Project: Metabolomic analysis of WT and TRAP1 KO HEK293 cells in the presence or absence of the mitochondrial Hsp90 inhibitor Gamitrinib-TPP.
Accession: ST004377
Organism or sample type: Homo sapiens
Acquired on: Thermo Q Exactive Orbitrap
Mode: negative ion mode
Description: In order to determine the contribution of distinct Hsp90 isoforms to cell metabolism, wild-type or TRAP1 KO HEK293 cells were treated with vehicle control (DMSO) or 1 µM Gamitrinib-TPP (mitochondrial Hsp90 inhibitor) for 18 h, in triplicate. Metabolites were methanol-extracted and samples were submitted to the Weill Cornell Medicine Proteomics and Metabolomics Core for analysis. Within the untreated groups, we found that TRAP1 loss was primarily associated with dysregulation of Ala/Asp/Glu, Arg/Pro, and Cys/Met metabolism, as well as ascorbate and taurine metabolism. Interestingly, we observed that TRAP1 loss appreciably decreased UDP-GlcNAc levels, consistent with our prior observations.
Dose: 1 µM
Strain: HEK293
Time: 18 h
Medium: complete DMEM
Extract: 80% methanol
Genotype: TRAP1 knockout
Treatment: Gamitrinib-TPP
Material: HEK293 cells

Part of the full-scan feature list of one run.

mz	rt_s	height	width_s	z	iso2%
128.048	650	9.6e4	12	-	-
260.918	650	7.7e4	13	-	-
313.113	651	2.6e5	8	-	-
145.082	651	2.5e5	14	-	-
220.938	651	1.8e5	22	-	-
334.912	651	1.6e5	25	-	-
322.932	651	9.7e4	15	-	-
409.972	651	9.6e4	9	-	-
331.072	651	8.5e4	16	-	-
278.950	651	8.3e4	14	-	-
136.878	651	8.2e4	6	-	-
243.002	651	7.2e4	19	-	-
220.991	651	7.0e4	9	-	-
188.093	651	6.6e4	9	-	-
126.039	651	6.5e4	12	-	-
130.960	651	3.5e4	9	-	-
318.938	653	2.5e5	14	-	-
134.944	653	2.5e5	16	-	-
390.886	653	2.1e5	24	-	-
128.010	653	1.8e5	500	-	-
316.115	653	1.7e5	11	-	-
335.902	653	1.6e5	13	-	-
218.995	653	1.4e5	11	-	-
328.081	653	1.2e5	12	-	-
488.985	653	8.7e4	7	-	-
130.039	653	7.3e4	21	-	-
141.056	653	7.2e4	67	-	-
320.935	654	2.3e5	14	-	-
173.968	654	1.7e5	21	-	-
246.057	654	1.3e5	32	-	-
378.894	654	1.2e5	11	-	-
371.071	654	1.2e5	9	-	-
429.030	654	1.1e5	11	-	-
293.082	654	9.8e4	14	-	-
264.973	654	9.8e4	11	-	-
414.876	654	8.6e4	8	-	-
431.027	654	7.1e4	8	-	-
138.875	654	5.9e4	9	-	-
110.899	655	2.3e5	27	-	-
292.104	655	1.6e5	12	-	-
118.970	655	1.4e5	39	-	-
338.895	655	1.1e5	8	-	-
320.092	655	1.0e5	9	-	-
252.884	655	7.7e4	16	-	-
321.049	655	7.3e4	5	-	-
141.019	655	6.6e4	6	-	-
172.062	655	5.7e4	37	-	-
112.896	655	5.5e4	12	-	-
380.891	655	2.9e4	9	-	-
108.902	656	3.0e5	19	-	-
132.030	656	2.4e5	6	-	-
376.102	656	2.3e5	8	-	-
364.889	656	1.4e5	6	-	-
78.959	656	1.4e5	9	-	-
132.043	656	1.4e5	8	-	-
290.906	656	1.0e5	9	-	-
206.017	656	1.0e5	9	-	-
289.908	656	9.8e4	9	-	-
144.992	656	9.3e4	27	-	-
218.049	656	9.1e4	12	-	-
276.953	656	8.6e4	14	-	-
305.099	656	7.6e4	10	-	-
217.048	656	7.5e4	20	-	-
316.026	656	7.2e4	7	-	-
219.087	656	6.8e4	16	-	-
357.839	656	5.8e4	9	-	-
139.999	656	4.9e4	11	-	-
376.896	656	4.8e4	13	-	-
215.092	656	4.3e4	41	-	-
137.987	656	4.1e4	25	-	-
201.077	657	2.0e5	18	-	-
174.954	657	1.8e5	13	-	-
203.056	657	1.7e5	14	-	-
237.124	657	1.7e5	13	-	-
136.892	657	1.6e5	23	-	-
302.082	657	1.3e5	8	-	-
154.881	657	1.3e5	13	-	-
246.020	657	1.1e5	8	-	-
216.046	657	1.0e5	19	-	-
286.772	657	9.8e4	8	-	-
140.072	657	9.4e4	23	-	-
170.833	657	9.0e4	15	-	-
272.795	657	8.8e4	12	-	-
82.954	657	7.8e4	22	-	-
336.909	657	7.8e4	15	-	-
254.882	657	6.8e4	16	-	-
169.834	657	6.6e4	8	-	-
167.837	657	6.2e4	8	-	-
270.898	657	6.0e4	12	-	-
234.921	657	5.1e4	30	-	-
142.026	657	4.9e4	48	-	-
217.108	657	4.8e4	14	-	-
259.005	657	4.7e4	9	-	-
168.914	657	4.7e4	16	-	-
179.035	657	4.5e4	35	-	-
226.816	657	4.4e4	12	-	-
171.041	657	4.4e4	31	-	-
270.798	658	2.3e5	13	-	-
266.804	658	2.2e5	8	-	-
210.842	658	2.2e5	10	-	-
95.025	658	1.9e5	287	-	-
299.025	658	1.7e5	8	-	-
169.020	658	1.5e5	7	-	-
306.049	658	1.5e5	19	-	-
212.839	658	1.4e5	8	-	-
187.098	658	1.4e5	29	-	-
284.775	658	1.3e5	8	-	-
110.001	658	1.1e5	5	-	-
282.778	658	8.9e4	8	-	-
211.001	658	8.8e4	10	-	-
231.099	658	8.3e4	26	-	-
307.041	658	7.4e4	19	-	-
328.757	658	6.1e4	10	-	-
192.959	658	6.0e4	20	-	-
231.088	658	6.0e4	12	-	-
128.933	658	5.8e4	49	-	-
206.049	658	5.7e4	8	-	-
231.044	658	5.4e4	18	-	-
326.760	658	5.4e4	6	-	-
411.089	658	4.7e4	15	-	-
245.103	658	4.0e4	12	-	-
170.911	658	4.0e4	11	-	-
133.992	658	3.6e4	31	-	-
261.983	658	3.4e4	9	-	-
84.951	658	3.0e4	14	-	-
171.066	660	9.0e4	54	-	-
348.087	660	7.6e4	12	-	-
133.954	660	5.6e4	12	-	-
248.973	660	3.1e4	12	-	-
131.957	661	1.6e5	20	-	-
191.002	661	9.4e4	12	-	-
226.002	661	6.6e4	10	-	-
212.021	661	3.9e4	20	-	-
152.937	661	3.6e4	6	-	-
189.005	662	2.5e5	12	-	-
319.027	662	1.4e5	20	-	-
246.964	662	8.1e4	9	-	-
134.951	662	4.7e4	9	-	-
111.031	662	3.6e4	29	-	-
306.919	662	3.4e4	7	-	-
113.989	662	3.3e4	16	-	-
244.985	662	3.1e4	18	-	-
91.029	662	2.8e4	22	-	-
103.004	662	2.6e4	20	-	-
89.007	663	5.1e4	38	-	-
142.015	663	4.9e4	44	-	-
176.981	663	4.4e4	25	-	-
172.830	663	4.1e4	15	-	-
165.031	663	4.0e4	32	-	-
233.103	663	4.0e4	26	-	-
166.015	663	3.9e4	40	-	-
189.077	665	1.2e5	36	-	-
778.033	665	8.6e4	10	-	-
263.125	665	3.7e4	8	-	-
170.013	665	2.8e4	8	-	-
167.046	665	2.8e4	25	-	-
136.052	665	2.7e4	20	-	-
540.054	666	2.2e5	13	1	-
720.070	666	2.1e5	13	1	35
208.927	666	1.4e5	13	-	-
576.033	666	1.1e5	12	-	-
425.029	666	5.9e4	13	-	-
780.030	666	5.0e4	11	-	-
578.030	666	4.8e4	7	-	-
837.993	666	4.0e4	8	-	-
835.996	666	3.8e4	6	-	-
480.991	666	3.7e4	9	-	-
117.031	666	2.3e4	26	-	-
365.073	667	2.0e5	13	1	34
423.032	667	8.0e4	13	-	-
318.077	667	6.4e4	11	-	-
180.088	667	4.7e4	14	-	-
247.990	667	3.1e4	9	-	-
340.024	667	2.9e4	11	-	-
210.942	667	2.6e4	13	-	-
208.925	668	1.1e5	22	-	-
210.921	668	4.9e4	21	-	-
214.884	668	3.5e4	9	-	-
297.973	668	3.4e4	23	-	-
140.047	668	3.3e4	31	-	-
482.988	668	3.0e4	9	-	-
144.981	668	2.5e4	8	-	-
209.014	668	2.5e4	11	-	-
117.039	668	2.3e4	8	-	-
174.041	670	7.8e4	5	-	-
154.928	670	7.4e4	19	-	-
140.012	670	5.9e4	13	-	-
151.026	670	5.0e4	34	-	-
238.093	670	3.9e4	20	-	-
343.082	670	3.6e4	14	-	-
212.887	670	3.4e4	11	-	-
225.099	671	1.7e5	15	-	-
321.130	671	1.2e5	14	-	-
208.009	671	3.9e4	13	-	-
148.062	671	2.7e4	10	-	-
303.001	671	2.7e4	5	-	-
285.987	672	1.2e5	19	-	-
303.997	672	8.0e4	19	-	-
277.911	672	4.4e4	8	-	-
279.908	672	4.2e4	6	-	-
